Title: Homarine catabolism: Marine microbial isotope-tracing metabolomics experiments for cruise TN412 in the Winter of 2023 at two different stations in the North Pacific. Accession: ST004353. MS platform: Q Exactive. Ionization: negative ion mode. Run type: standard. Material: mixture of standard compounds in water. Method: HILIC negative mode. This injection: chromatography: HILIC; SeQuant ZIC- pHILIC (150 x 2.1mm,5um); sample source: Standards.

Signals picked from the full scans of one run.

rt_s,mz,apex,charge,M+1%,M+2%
100,312.012,4.6e4,-,-,-
100,112.984,3.5e4,-,-,-
101,294.904,4.5e4,-,-,-
101,72.008,4.2e4,-,-,-
101,72.992,2.7e4,-,-,-
102,89.042,8.9e4,-,-,-
103,82.029,1.7e5,-,-,-
103,123.055,1.1e5,-,-,-
103,136.051,1.1e5,-,-,-
103,81.045,1.1e5,-,-,-
103,150.066,9.1e4,-,-,-
103,95.024,9.0e4,-,-,-
103,110.035,8.5e4,-,-,-
103,147.067,8.1e4,-,-,-
103,143.070,2.4e4,-,-,-
104,120.056,1.6e5,-,-,-
104,121.051,1.2e5,-,-,-
104,118.040,1.2e5,-,-,-
104,130.040,1.1e5,-,-,-
104,244.906,4.3e4,-,-,-
105,147.084,1.2e5,-,-,-
105,215.009,4.4e4,-,-,-
106,146.024,4.8e4,-,-,-
107,239.140,7.6e4,-,-,-
108,258.135,1.2e5,-,-,-
109,143.107,1.9e5,-,-,-
109,61.017,1.9e5,-,-,-
109,235.121,1.2e5,-,-,-
109,114.935,8.1e4,-,-,-
109,343.027,5.7e4,-,-,-
109,82.960,4.2e4,-,-,-
109,117.018,3.9e4,-,-,-
109,303.109,1.8e5,-,-,-
109,141.001,9.3e4,-,-,-
109,563.112,8.2e4,-,-,-
109,344.048,6.5e4,-,-,-
109,366.030,4.3e4,-,-,-
109,115.003,3.2e4,-,-,-
110,145.050,1.5e5,-,-,-
110,123.913,2.9e4,-,-,-
111,303.034,1.8e5,-,-,-
112,143.070,3.8e4,-,-,-
113,217.108,1.4e5,-,-,-
114,131.070,9.5e4,-,-,-
114,273.098,9.5e4,-,-,-
114,187.061,7.8e4,-,-,-
114,116.933,4.1e4,-,-,-
114,95.975,3.4e4,-,-,-
115,177.091,7.4e4,-,-,-
115,283.629,4.4e4,-,-,-
115,197.118,3.8e4,-,-,-
116,339.904,4.3e4,-,-,-
117,61.027,9.4e4,-,-,-
117,151.039,4.3e4,-,-,-
117,166.957,3.8e4,-,-,-
117,123.957,3.1e4,-,-,-
118,83.013,2.0e5,-,-,-
118,240.043,8.0e4,-,-,-
119,132.056,1.9e5,-,-,-
119,92.024,1.7e5,-,-,-
119,120.056,1.4e5,-,-,-
119,145.051,1.3e5,-,-,-
119,105.045,1.2e5,-,-,-
119,244.119,1.0e5,-,-,-
119,130.040,1.0e5,-,-,-
119,148.051,9.5e4,-,-,-
119,133.051,8.7e4,-,-,-
119,157.051,6.8e4,-,-,-
119,129.055,5.5e4,-,-,-
119,204.913,4.3e4,-,-,-
119,157.011,4.0e4,-,-,-
120,147.065,1.5e5,-,-,-
120,129.091,8.5e4,-,-,-
120,157.086,7.1e4,-,-,-
120,228.932,6.6e4,-,-,-
122,201.113,1.7e5,-,-,-
122,68.995,1.0e5,-,-,-
122,123.044,4.2e4,-,-,-
122,109.941,3.8e4,-,-,-
122,117.928,3.7e4,-,-,-
122,227.202,3.4e4,-,-,-
122,222.970,2.6e4,-,-,-
123,141.000,1.1e5,-,-,-
123,171.102,4.1e4,-,-,-
123,312.012,3.4e4,-,-,-
123,325.184,3.4e4,-,-,-
124,61.017,1.7e5,-,-,-
125,336.327,9.3e4,-,-,-
125,131.034,7.9e4,-,-,-
125,272.019,4.4e4,-,-,-
126,214.080,1.6e5,-,-,-
126,213.113,1.2e5,-,-,-
126,473.283,5.3e4,-,-,-
126,212.876,4.0e4,-,-,-
127,250.036,3.4e4,-,-,-
128,65.013,2.1e5,-,-,-
128,133.051,9.1e4,-,-,-
128,123.055,8.9e4,-,-,-
128,82.029,8.2e4,-,-,-
128,203.092,7.4e4,-,-,-
129,91.029,1.9e5,-,-,-
129,159.048,7.0e4,-,-,-
130,159.065,1.9e5,-,-,-
130,154.086,8.5e4,-,-,-
130,145.051,8.1e4,-,-,-
130,61.027,7.4e4,-,-,-
130,123.912,3.2e4,-,-,-
131,149.027,1.5e5,-,-,-
131,103.039,1.2e5,-,-,-
131,78.918,1.1e5,-,-,-
131,275.114,8.1e4,-,-,-
131,89.023,6.9e4,-,-,-
131,226.989,5.4e4,-,-,-
132,61.017,1.4e5,-,-,-
132,238.128,6.5e4,-,-,-
132,212.132,5.4e4,-,-,-
134,171.011,1.2e5,-,-,-
135,61.003,1.6e5,-,-,-
135,138.019,6.1e4,-,-,-
135,123.044,6.0e4,-,-,-
135,283.630,3.8e4,-,-,-
136,115.039,1.9e5,-,-,-
136,80.916,1.6e5,-,-,-
136,114.935,7.1e4,-,-,-
137,129.055,1.1e5,-,-,-
137,61.027,8.8e4,-,-,-
137,215.010,5.0e4,-,-,-
138,117.018,4.5e4,-,-,-
138,123.955,4.1e4,-,-,-
139,157.011,4.2e4,-,-,-
141,96.959,9.5e4,-,-,-
143,114.935,5.8e4,-,-,-
143,96.008,3.1e4,-,-,-
144,120.055,5.5e4,-,-,-
146,246.930,5.3e4,-,-,-
147,82.040,1.6e5,-,-,-
147,92.024,1.4e5,-,-,-
147,105.045,1.1e5,-,-,-
147,121.051,9.5e4,-,-,-
147,81.045,8.3e4,-,-,-
147,82.029,7.8e4,-,-,-
147,133.051,7.4e4,-,-,-
147,130.040,7.2e4,-,-,-
147,123.055,6.4e4,-,-,-
147,134.035,5.4e4,-,-,-
147,272.019,3.4e4,-,-,-
148,135.050,4.7e4,-,-,-
149,94.037,3.1e4,-,-,-
149,61.027,6.9e4,-,-,-
149,268.071,3.7e4,-,-,-
150,146.965,1.5e5,-,-,-
150,61.004,6.7e4,-,-,-
150,473.282,4.0e4,-,-,-
151,180.958,6.6e4,-,-,-
151,312.012,4.1e4,-,-,-
153,76.990,4.5e4,-,-,-
153,217.072,3.2e4,-,-,-
153,116.933,4.5e4,-,-,-
153,204.913,2.9e4,-,-,-
153,82.953,2.8e4,-,-,-
154,148.051,4.3e4,-,-,-
155,239.113,3.2e4,-,-,-
155,116.958,3.0e4,-,-,-
155,96.008,2.6e4,-,-,-
156,107.035,1.8e5,-,-,-
156,90.970,6.1e4,-,-,-
156,123.907,2.9e4,-,-,-
157,171.066,6.4e4,-,-,-
158,215.009,4.3e4,-,-,-
160,61.027,6.7e4,-,-,-
160,87.008,3.9e4,-,-,-
161,199.170,6.0e4,-,-,-
162,123.953,2.7e4,-,-,-
163,109.040,1.4e5,-,-,-
164,150.027,2.9e4,-,-,-
165,61.004,7.2e4,-,-,-
165,61.027,6.0e4,-,-,-
165,82.029,5.8e4,-,-,-
165,111.019,5.7e4,-,-,-
165,184.007,7.3e4,-,-,-
165,211.278,4.4e4,-,-,-
167,107.035,1.7e5,-,-,-
167,65.013,1.3e5,-,-,-
167,91.029,1.2e5,-,-,-
167,105.045,7.7e4,-,-,-
167,92.024,6.6e4,-,-,-
167,121.051,4.6e4,-,-,-
167,117.928,3.9e4,-,-,-
167,134.035,3.8e4,-,-,-
167,95.024,3.8e4,-,-,-
167,151.023,1.5e5,-,-,-
167,133.051,5.4e4,-,-,-
167,148.051,4.9e4,-,-,-
167,93.017,3.0e4,-,-,-
168,214.080,1.9e5,-,-,-
168,339.904,7.2e4,-,-,-
168,452.171,5.3e4,-,-,-
169,61.027,8.3e4,-,-,-
169,238.128,4.5e4,-,-,-
170,123.055,5.4e4,-,-,-
170,239.113,3.1e4,-,-,-
171,132.056,1.1e5,-,-,-
171,141.001,9.6e4,-,-,-
172,114.935,9.8e4,-,-,-
172,279.057,4.4e4,-,-,-
173,483.173,5.1e4,-,-,-
173,281.063,4.4e4,-,-,-
174,72.008,3.6e4,-,-,-
174,78.918,3.2e4,-,-,-
174,99.044,2.6e4,-,-,-
175,115.003,3.2e4,-,-,-
175,123.904,2.5e4,-,-,-
176,303.058,6.4e4,-,-,-
176,242.086,6.3e4,-,-,-
176,305.082,4.9e4,-,-,-
176,127.050,4.3e4,-,-,-
177,80.916,4.6e4,-,-,-
178,263.065,1.1e5,-,-,-
178,277.060,1.0e5,-,-,-
178,82.953,2.8e4,-,-,-
178,325.066,3.2e4,-,-,-
181,143.070,4.0e4,-,-,-
181,221.154,3.1e4,-,-,-
181,123.949,2.8e4,-,-,-
182,121.051,3.9e4,-,-,-
182,226.972,3.6e4,-,-,-
183,311.169,4.1e4,-,-,-
183,91.039,2.4e4,-,-,-
184,82.040,1.5e5,-,-,-
184,65.013,1.4e5,-,-,-
184,92.024,6.8e4,-,-,-
185,109.040,1.2e5,-,-,-
185,141.001,1.1e5,-,-,-
185,127.039,3.9e4,-,-,-
186,134.035,4.1e4,-,-,-
186,228.932,4.0e4,-,-,-
187,117.018,3.7e4,-,-,-
187,452.171,3.7e4,-,-,-
187,159.066,3.4e4,-,-,-
188,61.115,2.0e5,-,-,-
188,212.876,5.4e4,-,-,-
188,132.074,4.7e4,-,-,-
189,147.011,3.9e4,-,-,-
189,221.155,3.8e4,-,-,-
189,211.278,3.6e4,-,-,-
189,143.070,3.1e4,-,-,-
190,109.040,1.1e5,-,-,-
190,91.029,9.5e4,-,-,-
190,122.032,5.4e4,-,-,-
190,473.283,5.3e4,-,-,-
190,283.630,4.0e4,-,-,-
190,99.044,3.9e4,-,-,-
190,78.918,3.3e4,-,-,-
191,150.030,1.8e5,-,-,-
191,79.956,3.6e4,-,-,-
193,148.112,4.1e4,-,-,-
194,214.080,1.4e5,-,-,-
195,151.023,1.5e5,-,-,-
195,127.076,3.6e4,-,-,-
196,114.935,7.6e4,-,-,-
199,199.170,6.4e4,-,-,-
199,96.959,4.3e4,-,-,-
200,61.017,1.7e5,-,-,-
200,107.035,1.6e5,-,-,-
200,74.993,1.6e5,-,-,-
200,82.040,1.2e5,-,-,-
200,123.055,3.9e4,-,-,-
200,205.071,3.6e4,-,-,-
200,115.003,2.9e4,-,-,-
201,189.077,3.6e4,-,-,-
202,157.011,3.8e4,-,-,-
202,123.947,2.8e4,-,-,-
203,148.069,6.5e4,-,-,-
203,221.154,3.0e4,-,-,-
204,61.004,8.1e4,-,-,-
205,114.935,9.5e4,-,-,-
206,90.970,3.0e4,-,-,-
206,117.018,3.0e4,-,-,-
206,171.066,4.4e4,-,-,-
207,104.042,5.1e4,-,-,-
207,111.044,2.9e4,-,-,-
208,239.107,3.2e4,-,-,-
212,146.024,5.2e4,-,-,-
212,123.901,3.9e4,-,-,-
213,132.037,4.1e4,-,-,-
215,95.975,5.2e4,-,-,-
215,139.070,3.7e4,-,-,-
215,239.107,3.1e4,-,-,-
216,130.040,2.8e4,-,-,-
216,325.185,3.6e4,-,-,-
217,109.040,1.1e5,-,-,-
217,204.913,3.7e4,-,-,-
218,214.080,1.6e5,-,-,-
218,100.039,4.2e4,-,-,-
220,249.970,1.7e5,-,-,-
220,100.011,8.9e4,-,-,-
220,61.027,7.1e4,-,-,-
220,61.011,3.2e4,-,-,-
221,221.154,4.3e4,-,-,-
224,96.959,3.4e4,-,-,-
225,135.944,1.7e5,-,-,-
225,283.630,3.8e4,-,-,-
225,72.008,3.3e4,-,-,-
226,132.056,2.0e5,-,-,-
226,91.029,1.9e5,-,-,-
226,120.056,1.2e5,-,-,-
226,118.040,7.4e4,-,-,-
226,133.051,4.7e4,-,-,-
226,171.067,4.7e4,-,-,-
226,117.928,4.2e4,-,-,-
226,175.062,3.8e4,-,-,-
227,214.081,1.8e5,-,-,-
227,92.024,1.3e5,-,-,-
227,272.019,4.5e4,-,-,-
228,141.001,1.1e5,-,-,-
229,82.040,1.7e5,-,-,-
230,68.013,9.4e4,-,-,-
230,122.035,6.1e4,-,-,-
231,214.080,1.8e5,-,-,-
231,78.918,9.4e4,-,-,-
231,61.027,6.0e4,-,-,-
231,133.032,3.2e4,-,-,-
231,116.933,3.2e4,-,-,-
233,102.027,1.1e5,-,-,-
233,61.004,5.7e4,-,-,-
233,199.170,5.1e4,-,-,-
234,272.077,5.8e4,-,-,-
234,312.070,4.2e4,-,-,-
234,117.018,3.4e4,-,-,-
234,165.111,2.8e4,-,-,-
235,135.043,6.8e4,-,-,-
235,313.091,4.3e4,-,-,-
235,239.113,4.1e4,-,-,-
235,115.003,3.7e4,-,-,-
235,180.958,2.9e4,-,-,-
236,214.081,1.7e5,-,-,-
236,80.916,1.2e5,-,-,-
236,114.935,5.9e4,-,-,-
236,90.970,4.1e4,-,-,-
236,334.077,2.9e4,-,-,-
237,92.024,1.3e5,-,-,-
237,151.039,4.3e4,-,-,-
237,160.062,4.1e4,-,-,-
239,79.956,4.1e4,-,-,-
242,81.045,7.7e4,-,-,-
242,138.066,7.2e4,-,-,-
244,61.017,1.9e5,-,-,-
244,82.029,9.7e4,-,-,-
244,110.035,6.5e4,-,-,-
245,88.047,3.7e4,-,-,-
245,248.901,2.7e4,-,-,-
246,284.268,1.0e5,-,-,-
246,135.970,9.0e4,-,-,-
246,222.970,3.3e4,-,-,-
247,74.993,1.4e5,-,-,-
247,105.045,1.3e5,-,-,-
247,121.051,1.3e5,-,-,-
247,130.040,1.1e5,-,-,-
247,136.051,8.4e4,-,-,-
247,148.051,7.7e4,-,-,-
247,123.055,7.7e4,-,-,-
247,150.067,7.4e4,-,-,-
247,118.040,7.1e4,-,-,-
247,122.035,5.7e4,-,-,-
247,180.958,3.5e4,-,-,-
248,214.081,1.3e5,-,-,-
248,87.008,3.3e4,-,-,-
248,211.278,3.2e4,-,-,-
249,203.056,4.0e4,-,-,-
249,228.932,2.9e4,-,-,-
250,163.062,9.2e4,-,-,-
250,148.112,4.6e4,-,-,-
250,95.024,3.9e4,-,-,-
251,61.027,6.6e4,-,-,-
252,283.629,3.8e4,-,-,-
252,79.956,3.2e4,-,-,-
252,96.984,2.3e4,-,-,-
253,114.935,6.1e4,-,-,-
253,272.019,3.8e4,-,-,-
254,91.029,1.8e5,-,-,-
254,120.056,5.7e4,-,-,-
254,133.051,5.7e4,-,-,-
256,113.060,9.4e4,-,-,-
256,199.170,6.1e4,-,-,-
256,138.019,4.8e4,-,-,-
257,107.049,3.6e4,-,-,-
257,227.202,2.8e4,-,-,-
258,97.065,4.4e4,-,-,-
259,117.018,2.8e4,-,-,-
261,71.013,5.4e4,-,-,-
261,157.011,3.6e4,-,-,-
261,123.941,2.8e4,-,-,-
262,61.027,7.6e4,-,-,-
262,114.935,7.2e4,-,-,-
263,157.050,8.4e4,-,-,-
263,133.032,2.9e4,-,-,-
264,214.081,1.5e5,-,-,-
265,100.985,1.0e5,-,-,-
265,227.202,3.9e4,-,-,-
265,132.056,1.4e5,-,-,-
